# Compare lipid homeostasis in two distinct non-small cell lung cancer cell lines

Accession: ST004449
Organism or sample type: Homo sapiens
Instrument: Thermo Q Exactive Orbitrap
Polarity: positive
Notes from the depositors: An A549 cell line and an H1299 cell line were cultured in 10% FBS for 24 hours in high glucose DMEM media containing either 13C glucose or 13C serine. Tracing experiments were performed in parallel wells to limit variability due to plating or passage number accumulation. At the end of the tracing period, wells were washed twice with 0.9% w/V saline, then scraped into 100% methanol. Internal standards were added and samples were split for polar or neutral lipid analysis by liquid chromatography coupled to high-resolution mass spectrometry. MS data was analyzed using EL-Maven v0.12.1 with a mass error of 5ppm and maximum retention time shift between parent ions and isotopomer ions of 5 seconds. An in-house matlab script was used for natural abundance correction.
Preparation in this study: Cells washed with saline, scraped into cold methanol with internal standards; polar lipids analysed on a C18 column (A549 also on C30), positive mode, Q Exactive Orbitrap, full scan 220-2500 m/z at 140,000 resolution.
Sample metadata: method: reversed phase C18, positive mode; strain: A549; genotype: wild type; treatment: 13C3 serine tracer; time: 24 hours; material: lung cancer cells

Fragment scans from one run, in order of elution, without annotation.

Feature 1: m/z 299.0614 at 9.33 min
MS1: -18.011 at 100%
285.0273=100
283.0484=38
299.0621=29
268.9968=17
91.0573=15
227.0408=11
267.0163=9
73.0468=8
81.0696=6
242.8142=5
74.9059=5
201.9599=5

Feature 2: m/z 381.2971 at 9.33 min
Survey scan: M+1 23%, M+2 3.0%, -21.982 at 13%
381.2942=100
284.1276=6
338.9413=5
83.0492=5
134.9953=5
83.1189=5
57.0510=4

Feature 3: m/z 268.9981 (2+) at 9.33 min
104.9922=100
186.9953=8
62.9817=5

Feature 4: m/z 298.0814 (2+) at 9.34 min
300.0617=100
284.0302=20
282.0513=10
267.9983=3
283.0298=2
91.0572=2

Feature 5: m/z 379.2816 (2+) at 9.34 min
379.2802=100
168.4631=14
388.5731=14
255.3150=13
363.4292=13
77.5609=12
57.3412=12
215.0639=12
102.7020=11
62.6006=11
62.6410=10
50.3488=9

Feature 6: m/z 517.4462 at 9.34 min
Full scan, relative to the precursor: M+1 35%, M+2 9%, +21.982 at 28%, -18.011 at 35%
171.0134=100
339.2788=99
320.6626=92
486.6751=91
253.2713=85
348.1732=84
76.9451=73
65.0482=73

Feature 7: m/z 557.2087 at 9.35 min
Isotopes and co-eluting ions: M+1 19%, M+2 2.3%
164.9198=100
57.0701=92
330.2448=80
478.9505=77
92.0964=73

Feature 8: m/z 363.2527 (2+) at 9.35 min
149.0230=100
57.0700=94
99.1167=4
167.0335=3

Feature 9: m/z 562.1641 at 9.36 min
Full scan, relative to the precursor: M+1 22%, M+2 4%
355.3402=100
522.8228=77
490.5760=71
470.8448=71
133.1057=60
72.0808=58

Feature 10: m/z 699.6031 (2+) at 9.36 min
105.0695=100
384.3262=85
417.3472=42
401.3509=38
122.0965=28
681.5961=24
148.5684=20
382.3127=19
131.0851=19
679.9208=18
103.2745=18
477.9565=17
71.2545=17
353.5205=16
340.6454=16
89.1177=15
213.8545=14
50.4602=13
55.2508=13
54.2950=12

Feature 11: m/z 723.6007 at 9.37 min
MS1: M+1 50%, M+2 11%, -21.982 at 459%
723.6000=100
429.9392=4
326.3549=3
222.1993=3

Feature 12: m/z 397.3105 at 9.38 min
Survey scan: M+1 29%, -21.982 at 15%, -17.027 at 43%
397.3122=100
379.3123=35
95.0855=24
343.9904=23
214.8207=23
90.9407=20
162.9145=20
105.1385=19

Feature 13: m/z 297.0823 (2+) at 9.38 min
299.0610=100
283.0299=19
281.0502=10
266.9987=3
91.0572=3
225.0422=3
73.0466=2

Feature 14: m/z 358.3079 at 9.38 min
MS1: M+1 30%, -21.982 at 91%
358.3083=100
95.0159=46
69.0698=11
96.0150=10
214.1889=8
273.0725=8
356.1667=8

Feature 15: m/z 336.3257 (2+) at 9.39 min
319.2989=100
95.0853=80
81.0698=70
83.0853=65
97.1010=64
69.0699=56
109.1010=53
301.2879=41
336.3254=39
123.1166=34
135.1168=32
67.0541=28
121.1009=28
55.0544=26
57.0700=20
114.0912=20
107.0855=16
111.1167=15
71.0854=15
137.1322=15
100.0757=15
149.1323=15
111.0802=14
97.0647=13
133.1012=13
147.1163=13
125.0962=12
93.0697=12
119.0852=11
128.1067=10
175.1480=10
151.1482=10
161.1329=10
177.1632=10
163.1480=8
139.1111=8

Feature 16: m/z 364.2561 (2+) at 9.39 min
57.0700=100
149.0230=81
150.0264=39
58.0734=22
159.9617=6
153.3238=5
83.0453=5
354.8486=5
187.2572=5
78.0828=5
356.5649=4
72.9361=4
107.0303=4
98.6777=4
51.3813=3

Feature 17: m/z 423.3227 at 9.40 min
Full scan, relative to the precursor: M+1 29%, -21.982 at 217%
365.1036=100
423.3258=85
171.0135=42
203.0524=37
185.0420=22
164.9196=17
120.9610=14
86.9821=14
89.0245=13
100.0379=12

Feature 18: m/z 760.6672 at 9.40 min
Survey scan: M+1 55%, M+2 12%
60.0557=100
184.0733=11
59.0603=10
303.3672=8
265.3004=7
323.7357=7
170.8394=6

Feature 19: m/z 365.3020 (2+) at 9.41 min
203.0522=100
185.0417=46
157.1008=3
159.1168=3

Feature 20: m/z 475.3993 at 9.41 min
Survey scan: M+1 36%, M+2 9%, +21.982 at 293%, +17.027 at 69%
171.0139=100
281.2451=34
190.2153=30
295.0920=29
74.9421=24

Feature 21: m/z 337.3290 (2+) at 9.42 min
320.3036=100
81.0698=49
95.0855=48
69.0699=40
109.1009=39
97.1011=39
83.0853=38
302.2928=27
67.0543=26
57.0701=25
123.1164=19
356.2282=16
121.1012=15
227.5275=14
214.9682=14
82.0732=14
93.9803=13
238.5021=13
60.3578=12
60.7824=12
54.7728=11
57.5389=11
58.8310=11
68.7575=11

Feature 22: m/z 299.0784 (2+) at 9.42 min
301.0587=100
285.0277=23
283.0487=8
268.9958=3

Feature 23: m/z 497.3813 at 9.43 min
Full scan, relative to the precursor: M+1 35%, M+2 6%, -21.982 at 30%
497.3841=100
91.9911=25
329.2630=20
81.9943=19
56.9225=17

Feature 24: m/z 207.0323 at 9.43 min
60.0558=100
207.0317=96
91.9916=64
109.1009=48
64.9770=47
189.1648=45
196.8684=45
151.1122=44
122.1467=40
53.9706=37

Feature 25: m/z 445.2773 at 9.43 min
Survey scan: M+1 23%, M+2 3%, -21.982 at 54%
117.0103=100
271.1696=91
130.0121=89
54.0351=85

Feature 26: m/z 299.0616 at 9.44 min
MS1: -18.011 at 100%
285.0275=100
283.0475=47
299.0604=27
268.9958=17
91.0572=14
73.0467=12
135.1167=6
75.9121=6
184.1709=6
104.0084=5
106.9002=5
75.9305=5

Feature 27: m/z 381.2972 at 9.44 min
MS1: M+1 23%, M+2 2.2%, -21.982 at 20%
381.2941=100
282.8898=7
209.0772=6
123.1163=6
204.2251=6
291.9212=6

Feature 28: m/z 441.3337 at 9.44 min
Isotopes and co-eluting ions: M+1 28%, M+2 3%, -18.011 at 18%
441.3333=100
171.0139=4
313.9395=2
156.4700=2
119.5252=2
246.4942=2
87.6875=1
67.1025=1
68.4826=1
56.6305=1
62.2388=1
78.4336=1
54.4874=1
53.7216=1

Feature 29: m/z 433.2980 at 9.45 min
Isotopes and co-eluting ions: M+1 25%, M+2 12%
229.0005=100
98.9840=89
433.2965=42
214.9859=40
213.0056=34
267.0884=29
104.9919=27
197.0111=23
198.9904=20
248.9913=16
208.9517=16
247.0118=16
149.0229=15
416.0146=14
214.8729=14
121.1471=13
186.9947=13
120.8516=13
272.8077=12
202.9602=11
173.8258=11
173.9850=10

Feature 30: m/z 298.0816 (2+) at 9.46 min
300.0616=100
284.0302=20
282.0501=11
267.9990=3
283.0305=2

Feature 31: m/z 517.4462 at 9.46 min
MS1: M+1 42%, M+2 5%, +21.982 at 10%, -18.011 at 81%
505.4445=100
108.8234=72
135.4101=72
82.9341=68
60.3586=68
82.0521=65

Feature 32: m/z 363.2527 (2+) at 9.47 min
149.0231=100
57.0700=89
99.1164=3

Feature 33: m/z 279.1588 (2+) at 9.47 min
149.0231=100
71.0854=5
57.0700=5
167.0341=3

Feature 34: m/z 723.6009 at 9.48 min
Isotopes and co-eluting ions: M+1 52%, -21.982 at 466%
723.5999=100
184.0732=8
301.4320=4
126.3249=4
190.5684=4
507.7949=4
103.4163=4
74.2820=4
66.5511=3

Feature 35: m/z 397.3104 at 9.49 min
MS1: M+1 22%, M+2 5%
397.3119=100
80.9482=24
93.1154=23
179.0329=23
192.8320=22
73.9560=18
74.0348=16
55.0563=16
50.0419=14

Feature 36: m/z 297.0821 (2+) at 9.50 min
299.0610=100
283.0298=19
281.0502=9
266.9985=3
91.0572=3
73.0467=3
225.0426=3

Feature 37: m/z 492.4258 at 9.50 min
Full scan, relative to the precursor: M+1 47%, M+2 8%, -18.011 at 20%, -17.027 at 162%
171.0137=100
475.3981=38
239.1116=30
153.0031=25
155.0190=22
391.3051=15
223.1171=14
333.0571=8
435.9028=8
409.9941=7
81.0472=7
68.0147=6

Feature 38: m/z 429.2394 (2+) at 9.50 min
98.9840=100
91.9979=28
371.1597=25
80.9479=18
390.2733=16
126.3423=14
53.3112=14
121.1076=14
107.3820=14
178.3416=14
107.7684=13
53.7348=12

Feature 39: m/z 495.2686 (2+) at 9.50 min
413.2650=100
301.1401=20
104.9921=10
323.3483=8
189.0162=7
136.7099=5
422.5078=5
171.0049=4
320.9105=4
62.9814=4
100.9011=4
75.2559=4
77.6069=4
77.4618=4
63.6565=3
67.9314=3
59.2816=3

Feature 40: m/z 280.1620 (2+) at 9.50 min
149.0231=100
150.0264=98
71.0854=7
57.0701=7
167.0334=3
168.0372=3
58.0733=3
72.0886=2
